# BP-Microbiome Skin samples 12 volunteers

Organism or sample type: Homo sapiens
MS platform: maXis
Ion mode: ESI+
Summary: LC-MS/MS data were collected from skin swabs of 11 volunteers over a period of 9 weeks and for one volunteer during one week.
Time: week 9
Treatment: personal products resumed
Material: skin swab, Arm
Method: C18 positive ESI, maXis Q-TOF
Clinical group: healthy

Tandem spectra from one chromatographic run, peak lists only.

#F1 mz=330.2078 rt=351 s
149.0603 999
146.9955 521
271.2016 485
95.0812 450
330.2044 414
293.2138 371
114.0863 342
129.0565 321
111.0366 314
320.9727 314
229.0801 293
295.2097 293
150.0626 278
277.2158 278
238.1157 264
246.1956 264
315.2007 257
151.0383 243

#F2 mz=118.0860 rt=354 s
118.0855 999
95.6132 196

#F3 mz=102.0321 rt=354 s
88.0219 999
90.5197 601
99.5265 601
79.0153 575
79.5184 575
88.5206 442
97.1706 168

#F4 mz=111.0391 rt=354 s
88.0216 999
87.0075 520
100.0119 486
96.0101 465
102.0290 444
97.0237 423
100.0408 423
97.0374 160

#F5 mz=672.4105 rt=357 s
163.0588 999
313.2711 909
331.2849 793
95.0832 445
483.3437 425
99.1144 387
209.0427 387
555.0941 374
314.2728 367
209.1232 361
494.3371 361
177.1291 348
644.2092 348
171.1378 342
247.9488 342
283.1355 342
288.9080 335
337.1092 335

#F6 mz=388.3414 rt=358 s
269.2473 999
388.3428 595
290.0343 433
89.9063 352
245.2298 295
269.1889 285
300.1937 266
191.9685 262
270.2533 262
287.2008 262
366.7233 257
281.2354 252
243.1578 238
276.0852 233
247.1325 224
156.9838 219
271.9291 219
105.0694 214

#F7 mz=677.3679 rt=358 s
253.2137 999
657.4506 787
330.2126 591
167.1100 561
243.1526 539
353.1877 539
600.3488 525
599.3665 518
218.0976 489
236.9945 474
327.2035 474
433.3060 474
663.4125 460
121.0370 452
515.3334 452
359.1528 445
241.1687 438
389.2336 438

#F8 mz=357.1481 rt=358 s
357.1433 999
222.9449 543
163.0717 529
201.1739 463
237.1506 463
320.2148 433
341.1721 419
271.7488 404
245.2225 389
105.0714 338
208.1756 330
217.1475 323
277.1729 316
297.1806 309
313.2874 309
158.0191 287
350.2164 279
255.2229 272

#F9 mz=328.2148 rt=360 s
248.2552 999
326.3226 652
93.0682 411
232.2897 411
251.0573 382
169.1922 353
99.1173 347
125.0946 347
247.2042 329
193.1684 323
163.1021 306
231.2309 282
147.0606 264
309.2050 253
85.1031 247
247.1604 235
267.1087 217
137.0911 200

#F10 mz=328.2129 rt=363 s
248.2507 999
231.2279 688
139.1680 443
99.1130 410
285.2831 384
281.2315 364
295.1752 351
267.2643 344
246.0643 324
109.0990 298
285.1790 298
289.1474 298
274.0175 291
292.2011 291
228.0910 284
183.0456 278
181.1222 271
250.9404 238

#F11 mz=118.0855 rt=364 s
118.0846 999
98.9896 210
96.0099 194
100.0227 187

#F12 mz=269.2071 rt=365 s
269.2102 999
109.0615 540
97.0959 495
99.0746 441
167.1018 432
223.2025 405
267.1471 405
88.1074 360
253.2032 360
229.0672 342
210.8943 333
209.1801 297
210.0839 144

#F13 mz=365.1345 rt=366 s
161.0925 999
325.2104 984
344.6652 863
149.1168 833
253.1909 697
108.0840 681
248.8571 666
305.1666 636
335.1873 621
325.1674 530
158.9700 515
345.1821 167
347.2016 121
187.8917 91

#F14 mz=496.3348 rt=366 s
184.0731 999
459.3923 646
187.0778 566
465.7157 470
165.1216 426
484.4855 426
213.1409 419
293.2114 411
91.0521 389
467.2915 389
179.9658 345
343.2311 338
95.0482 330
352.9407 330
461.2989 330
263.1240 316
366.0265 316
476.1901 316

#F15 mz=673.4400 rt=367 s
365.1331 999
125.0967 603
362.1424 603
225.1566 525
533.3123 517
375.1227 491
671.4451 482
185.0955 474
231.0550 474
446.3082 474
639.4542 465
191.1841 456
357.1487 456
478.3094 456
609.3242 456
200.0839 448
227.1974 448
379.1802 439

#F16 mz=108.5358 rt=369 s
98.5118 999
75.5123 51

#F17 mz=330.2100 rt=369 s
305.2153 999
209.1022 927
263.1628 927
149.0804 913
149.0572 826
288.1885 797
181.1251 739
149.8971 623
167.1689 608
268.8626 550
315.2395 536
283.0516 478
141.0104 275
288.3167 232
149.1241 188
109.1074 130

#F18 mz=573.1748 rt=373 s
573.1687 999
296.1774 346
206.1699 334
569.6135 326
263.9861 318
183.1724 278
338.2410 274
133.0963 270
487.8745 262
135.0760 242
295.6815 242
366.1183 242
385.0914 242
538.3427 242
164.1092 230
238.1804 230
395.1468 230
430.2946 230

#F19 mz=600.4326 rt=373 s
600.4269 999
227.1984 760
133.0849 753
583.3923 591
444.2366 500
191.1349 492
117.0850 457
580.7985 457
85.0612 443
131.0767 429
553.2992 429
411.1679 422
140.0632 415
288.0403 408
175.1530 401
163.0667 394
376.1558 387
395.2337 387

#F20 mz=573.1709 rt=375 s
573.1740 999
125.0300 633
397.2235 598
455.1776 598
173.1354 580
293.2080 562
300.1760 526
525.3176 526
557.1794 508
460.2747 500
555.3603 491
268.1426 482
570.1393 464
209.1085 455
196.0969 446
177.1024 437
263.1788 437
115.9625 428

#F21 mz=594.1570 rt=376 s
577.1370 999
193.0488 543
400.1408 347
213.1349 338
194.0533 329
443.2935 292
264.1244 283
297.0396 283
339.1806 274
533.1468 274
123.0705 269
262.1123 269
175.0422 260
243.0923 260
342.0607 251
385.0958 251
253.1465 242
231.1788 237

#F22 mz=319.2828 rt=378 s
209.1909 999
151.0929 971
133.0798 896
317.2120 840
135.1131 607
107.0675 551
201.0299 467
227.2004 458
277.0866 411
89.0571 401
235.2073 364
284.1664 308
152.1201 280
121.0916 131
151.9436 93

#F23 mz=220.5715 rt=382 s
105.0322 999
160.9865 337
197.0055 307
209.0539 284
161.0899 278
218.0650 254
173.0595 207
165.9118 35

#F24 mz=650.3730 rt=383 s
339.1585 999
570.4416 641
159.1229 624
638.9767 624
647.3304 616
233.0628 549
242.8910 541
95.0870 508
184.0746 500
177.1130 491
309.2327 475
613.4039 466
365.1431 458
291.1997 441
361.2274 441
636.3212 441
361.1632 425
367.1227 425

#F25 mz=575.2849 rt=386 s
575.2823 999
455.3325 257
493.2810 146
217.0858 115
510.2552 111
223.0160 109
234.1507 109
161.0926 107
563.4714 107
119.0831 105
540.3967 105
451.2926 104
227.1367 102
229.1885 100
371.1792 100
149.0562 98
321.2363 98
572.3825 98

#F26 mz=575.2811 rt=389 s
575.2877 999
231.1005 103
101.0614 102
175.0898 98
280.1661 96
495.3855 96
109.0597 93
409.3276 93
159.1130 91
455.3207 87
243.1112 80
78.0380 78
151.0408 78
265.0884 78
338.2518 78
369.2247 78
375.2346 78
97.1002 77

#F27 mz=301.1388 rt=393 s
301.1368 999
241.2240 244
127.0723 237
265.2437 224
284.2167 224
172.9890 193
239.1352 183
109.0638 180
267.2255 176
299.2675 125
271.2278 119
263.2273 108
294.1654 105
283.1754 98
101.0574 88
90.0552 78

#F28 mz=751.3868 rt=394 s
751.3792 999
749.4966 273
177.1249 251
244.1691 240
425.2410 236
651.4474 229
648.4334 225
329.1982 217
371.3015 210
619.4104 210
171.1167 203
240.0429 203
392.2628 203
140.0654 199
214.1753 199
662.2601 199
631.4289 192
145.0927 188

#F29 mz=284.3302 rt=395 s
265.2533 999
99.1182 761
135.1174 726
149.0173 714
201.0580 714
237.2268 702
127.1283 690
167.1458 678
97.0628 654
249.1080 619
216.9276 595
247.2322 571
136.1198 559
245.9772 524
157.1181 488
168.9833 488
181.1545 488
263.0853 476

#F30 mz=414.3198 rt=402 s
397.2914 999
283.2615 942
398.2950 556
271.1550 539
297.2757 485
151.0969 478
247.2065 379
209.1231 372
284.2646 347
334.2993 322
291.2336 251
133.0800 248
238.0603 227
93.0682 223
333.3010 223
91.0520 213
397.4097 213
298.2640 209

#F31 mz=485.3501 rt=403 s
102.0673 999
476.8394 815
243.1512 748
392.7590 722
133.0818 563
251.1579 410
335.7493 374
384.7229 369
287.1835 359
477.3444 348
387.1924 328
444.3028 328
283.2053 323
479.3050 323
177.1156 318
465.2909 318
265.1673 312
398.2225 312

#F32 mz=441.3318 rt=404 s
340.7129 999
340.2050 969
140.0671 916
329.1805 885
432.8077 810
341.2088 741
133.0830 719
433.3142 620
164.0989 583
348.7187 538
136.0782 530
318.1973 530
287.1805 522
177.1137 515
219.1299 507
213.2136 500
240.1940 500
113.1308 492

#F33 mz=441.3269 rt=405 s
89.0586 999
432.8284 546
133.0818 517
199.1208 500
348.7250 447
177.1139 441
335.2095 441
111.0723 430
340.2144 430
155.0965 372
257.2476 372
243.1453 366
213.9661 360
402.2437 360
166.0887 354
385.1809 354
385.2395 354
351.1916 349

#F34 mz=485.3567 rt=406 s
140.0702 999
466.3803 999
89.0544 870
177.1105 702
229.0020 682
483.8517 653
336.2585 643
351.2065 643
106.0538 623
401.7655 613
404.7355 613
437.3582 613
465.0085 613
483.2397 613
97.1040 594
117.0892 574
483.2965 574
182.0870 564

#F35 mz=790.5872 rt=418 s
790.5850 999
133.0842 354
325.2614 229
191.8862 226
171.1016 220
642.4000 220
309.1846 213
427.2285 206
229.1619 200
115.0825 193
137.0914 193
183.2115 187
127.1421 180
243.1458 180
406.2453 180
222.9155 177
362.2379 174
277.2296 170

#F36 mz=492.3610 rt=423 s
133.0857 999
265.1660 946
484.3553 822
177.1097 734
210.1160 707
486.3188 690
89.0643 681
393.2282 654
102.0651 645
413.3027 645
298.1732 637
384.7338 610
413.3313 610
124.0761 592
243.1514 592
320.7483 592
384.2326 592
254.1567 583

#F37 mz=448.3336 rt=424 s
369.2980 999
221.1361 563
340.7094 546
442.3020 504
348.7132 482
439.8196 474
89.0594 452
340.2081 435
135.0481 359
370.2938 346
345.2598 312
188.1071 307
243.1496 307
173.0806 290
111.0660 286
281.1818 286
252.1640 282
212.1524 278

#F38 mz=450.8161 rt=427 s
369.2955 999
370.2946 313
449.2481 167
145.0209 146
432.7966 142
443.3021 142
431.8253 140
442.3023 140
221.1433 136
438.2520 120
90.9762 119
437.2289 119
441.2911 119
302.2841 117
450.8174 117
88.9811 113
440.8371 111
273.6953 109

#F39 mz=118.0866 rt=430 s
118.0853 999
102.0533 174

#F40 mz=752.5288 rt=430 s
89.0602 999
107.0883 907
735.4694 881
85.0961 868
314.7427 868
209.1177 828
415.2498 802
87.0437 776
333.1931 763
527.3532 750
329.2532 736
426.2224 723
654.2950 723
748.6990 723
630.2795 697
371.2603 670
400.2653 670
721.4443 670

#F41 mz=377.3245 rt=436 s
377.3208 999
195.1236 573
133.0832 558
89.0591 445
177.1116 311
151.0969 215
97.0961 140
284.9276 136
117.0870 119
125.1279 115
155.8623 113
255.2292 109
271.2715 109
112.1159 106
228.2323 100
175.9957 96
306.1502 94
196.1248 90

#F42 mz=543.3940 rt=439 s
89.0578 999
133.0851 839
221.1496 803
177.1141 785
537.8604 785
315.1902 687
483.2746 687
418.8012 678
535.3803 678
436.7654 642
144.0769 616
89.0733 606
535.9026 606
254.1315 598
349.7848 598
228.1905 580
295.6985 571
117.0849 544

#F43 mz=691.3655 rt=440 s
691.3632 999
571.4233 207
572.4286 110
299.2610 95
189.1202 91
364.9667 90
564.3309 88
133.0917 85
689.1096 85
274.2056 84
201.1570 82
593.4232 82
182.0817 79
265.1151 78
611.4551 78
353.2176 76
378.3334 76
671.5170 76

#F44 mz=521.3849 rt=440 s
521.3898 999
406.2356 757
512.8767 720
414.7612 666
515.3799 630
515.3450 551
513.3867 515
99.1152 509
89.0614 502
295.6918 497
418.2301 490
239.1631 454
243.1568 448
113.0601 430
221.1438 430
504.3559 430
133.0860 424
384.2375 400

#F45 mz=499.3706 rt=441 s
490.8578 999
499.3652 612
393.2484 599
384.2332 509
133.0858 506
124.0807 460
177.1084 447
243.1502 377
114.1353 367
392.7338 367
199.1209 337
89.0576 324
377.2246 284
491.3480 284
195.1213 281
159.1031 271
350.2871 268
155.0979 265

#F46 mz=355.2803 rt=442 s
355.2825 999
338.3436 550
143.1408 327
265.2602 305
90.0496 292
224.1904 288
353.2550 288
272.1062 266
135.0668 262
268.2635 257
353.2849 257
213.1441 240
149.1291 231
195.0970 231
288.9250 231
290.1800 231
303.2878 227
337.3386 222

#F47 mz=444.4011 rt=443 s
444.4021 999
311.2917 715
312.2969 492
136.1129 129
211.1402 129
297.2318 122
313.3083 116
136.0921 114
442.7918 111
98.1076 109
217.0770 107
296.1771 107
135.1105 103
90.9763 101
239.0953 98
397.2476 98
398.3379 98
169.0997 96

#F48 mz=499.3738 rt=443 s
133.0863 999
493.3296 930
89.0585 913
393.7330 732
177.1116 698
496.4295 637
142.1032 620
497.3554 620
384.2372 586
278.3356 568
295.6984 560
491.8515 543
385.2398 517
479.3928 517
243.1498 508
323.0167 500
195.1181 491
85.0996 482

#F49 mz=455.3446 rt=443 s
133.0835 999
177.1077 968
446.8240 962
340.2113 931
449.3124 757
447.3280 670
340.7193 559
230.1555 502
108.0696 484
153.1639 447
89.0583 440
85.0985 434
254.2106 434
285.3003 403
222.1410 385
298.1819 385
327.7644 379
243.1453 372

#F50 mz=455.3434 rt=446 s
133.0830 999
340.2067 895
341.7227 551
449.7923 543
134.0842 527
399.3223 519
269.0712 503
166.0860 496
225.1495 488
285.2856 471
286.2142 471
308.2338 471
283.1786 464
453.3474 464
181.1572 456
213.1554 456
286.2704 456
417.3416 456

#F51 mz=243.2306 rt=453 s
243.2281 999
97.0628 302
156.0560 278
167.1446 273
89.0600 263
131.1061 263
226.2187 253
209.0138 239
76.0003 219
103.0758 214
159.1305 185
207.2014 180
87.0472 175
185.9919 175
117.0892 161
125.0568 63
234.2450 29

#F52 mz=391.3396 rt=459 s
195.1206 999
391.3455 999
89.0581 988
133.0861 666
177.1099 390
90.0627 371
309.2761 310
140.1595 257
123.0353 242
299.2710 242
245.0677 223
197.1284 220
347.3203 216
198.2296 212
375.1921 204
226.9488 201
107.0717 197
251.9179 197

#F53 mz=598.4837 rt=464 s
598.4762 999
458.7837 635
133.0873 583
329.3970 578
381.8951 485
515.4072 462
241.1408 439
527.6491 421
285.8447 416
188.1099 404
171.1065 381
581.4617 381
420.9806 375
183.1320 364
372.7244 358
189.1283 347
350.7038 347
144.0817 341

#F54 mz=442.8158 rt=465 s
89.0612 999
329.1813 656
434.2963 656
318.1953 554
434.8093 516
437.2307 490
210.1169 465
169.0946 439
211.2415 426
188.0983 414
283.2559 414
329.6876 401
286.1540 382
133.0866 375
337.2435 369
243.1485 356
403.1494 356
421.2172 344

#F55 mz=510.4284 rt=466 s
493.3995 999
494.4119 765
494.4024 755
194.1199 703
133.0884 693
190.0972 683
283.2489 642
147.1015 622
393.2400 612
427.3055 551
151.0114 540
239.1505 530
465.3822 530
226.2276 510
493.4051 510
199.1487 500
507.4030 489
177.1327 479

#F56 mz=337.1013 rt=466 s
337.1032 999
196.0942 555
149.0283 520
278.8034 520
296.9131 354
209.0454 326
219.0261 319
331.2104 284
300.2312 243
335.2093 229
227.1045 201
303.2908 166
170.9894 153
158.1739 42
269.0550 42

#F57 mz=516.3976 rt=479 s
516.3932 999
227.1424 388
483.3773 269
481.3414 251
513.3953 202
156.1035 199
507.3316 199
273.7913 193
176.0990 190
177.1108 187
97.0997 181
144.0820 181
195.1215 175
507.8521 175
228.1368 169
82.9459 164
95.0484 161
351.2183 152

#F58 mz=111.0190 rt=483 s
98.0131 999
97.0083 811
100.0050 787
109.0205 787
79.0192 717

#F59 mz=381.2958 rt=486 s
381.2910 999
189.0025 224
219.0791 161
144.9946 141
339.1898 135
114.0885 128
341.1646 128
307.8815 113
341.2307 113
357.1924 111
180.0993 107
362.3478 107
219.0334 100
183.1131 94
359.1770 94
193.1546 89
214.2540 89
305.0869 89

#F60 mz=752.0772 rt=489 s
749.5072 999
749.5753 824
547.5275 650
217.1356 587
235.8145 571
173.1528 563
227.2078 563
445.1626 555
464.3869 547
656.5483 531
174.1572 516
117.0938 491
225.0303 491
443.8842 491
388.2691 484
298.7451 476
228.2384 468
503.3409 468

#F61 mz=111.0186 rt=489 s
97.0099 999
100.0099 468
87.9976 370
100.0348 272
105.9167 105

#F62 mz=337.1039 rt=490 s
337.1041 999
90.9763 460
319.2707 386
135.9715 353
187.1513 320
225.9138 306
160.9866 300
233.9438 300
277.1959 280
320.2892 273
268.1200 253
133.0824 240
241.1129 233
156.9961 200

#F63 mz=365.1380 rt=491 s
365.1365 999
99.1154 759
149.0198 495
305.2086 487
243.0927 462
331.2305 421
205.1093 405
253.8749 388
353.1988 371
363.2255 339
348.3475 330
194.9852 297
319.2798 289
218.0389 256
326.1578 248
211.1028 239

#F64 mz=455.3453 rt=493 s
87.0472 999
218.9144 962
135.1152 923
275.8967 911
101.0694 797
438.3355 784
370.1573 772
231.1247 746
149.1339 734
327.3687 721
109.0986 708
137.1260 658
80.9464 645
173.1250 632
408.3588 632
421.4455 632
255.2069 620
418.3171 607

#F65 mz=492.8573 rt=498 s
115.1121 999
173.1520 718
185.1344 365
249.2077 328
299.2437 288
165.1242 262
272.1872 251
301.2036 251
214.1592 248
242.8447 244
244.8501 241
261.2058 233
273.7021 226
490.8161 226
204.1566 222
487.3518 222
398.8262 219
117.0827 215

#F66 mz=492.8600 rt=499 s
115.1113 999
173.1541 715
214.1577 242
482.3673 232
175.1345 222
231.1874 194
241.2056 187
173.0895 179
371.2367 174
176.1330 167
185.1339 167
322.8667 162
372.2524 162
389.2727 155
174.1573 152
233.1783 152
135.1221 150
271.2279 150

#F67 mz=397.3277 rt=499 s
397.3264 999
175.0108 440
213.1700 388
329.0038 368
284.8036 342
295.2679 342
378.3255 322
158.9576 302
191.1732 302
357.1925 302
395.3244 302
393.3309 283
265.1338 276
285.1829 276
239.1199 270
277.7821 270
395.2414 243
221.0284 151

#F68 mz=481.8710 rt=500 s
175.1276 999
173.1516 908
117.0902 877
115.1097 707
115.1278 609
231.1881 566
292.2154 463
255.1151 451
255.1754 439
313.2172 432
214.1524 426
174.1495 402
436.3779 402
290.2342 384
115.0739 347
195.9915 347
185.1337 341
191.1597 341

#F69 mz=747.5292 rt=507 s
526.0070 999
664.4528 891
214.1670 855
267.1220 842
397.2402 795
401.3994 795
87.0418 782
167.1718 770
421.2951 770
173.1436 759
269.2458 722
431.2727 710
565.4415 698
463.2669 686
298.7421 674
405.7764 674
680.4797 674
117.0936 662

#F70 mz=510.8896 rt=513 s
117.0887 999
115.1096 623
174.1560 557
173.1545 527
175.1303 439
231.1912 402
289.2502 391
76.0738 369
349.2434 317
233.1780 295
264.9652 291
221.7648 284
115.1372 277
101.0965 265
261.2088 262
508.3551 258
251.1842 254
289.2220 254

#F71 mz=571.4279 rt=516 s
133.0856 999
89.0600 936
563.4096 759
562.9127 719
102.0632 645
571.4279 645
385.3607 548
469.3313 548
565.3762 519
279.2022 497
564.4041 485
540.8918 462
562.9596 462
166.0914 440
136.0829 428
117.9556 388
111.1185 382
439.2497 371

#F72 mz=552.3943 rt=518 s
89.0586 999
133.0866 823
417.2423 773
414.7549 748
543.3748 609
541.4061 597
549.1661 584
406.2525 547
341.3482 528
543.4324 502
164.1040 496
307.6653 478
177.1106 465
102.0685 459
415.2586 452
549.4037 446
99.1143 421
357.0121 421

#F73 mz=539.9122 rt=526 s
115.1109 999
173.1502 934
117.0887 637
231.1887 498
175.1285 482
291.2149 343
233.1708 225
272.1904 212
214.1532 202
116.1132 196
203.0927 178
175.1472 172
174.1549 165
115.0718 157
537.3506 157
298.7395 145
270.2300 135
157.1206 131

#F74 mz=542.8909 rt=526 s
115.1117 999
214.1557 854
173.1524 772
117.0898 748
81.0303 394
101.0967 381
118.0940 357
185.1348 339
194.1420 285
405.3228 281
173.1851 260
234.1764 230
98.0563 227
245.1766 224
299.2296 224
268.8463 221
175.1606 215
232.1850 215
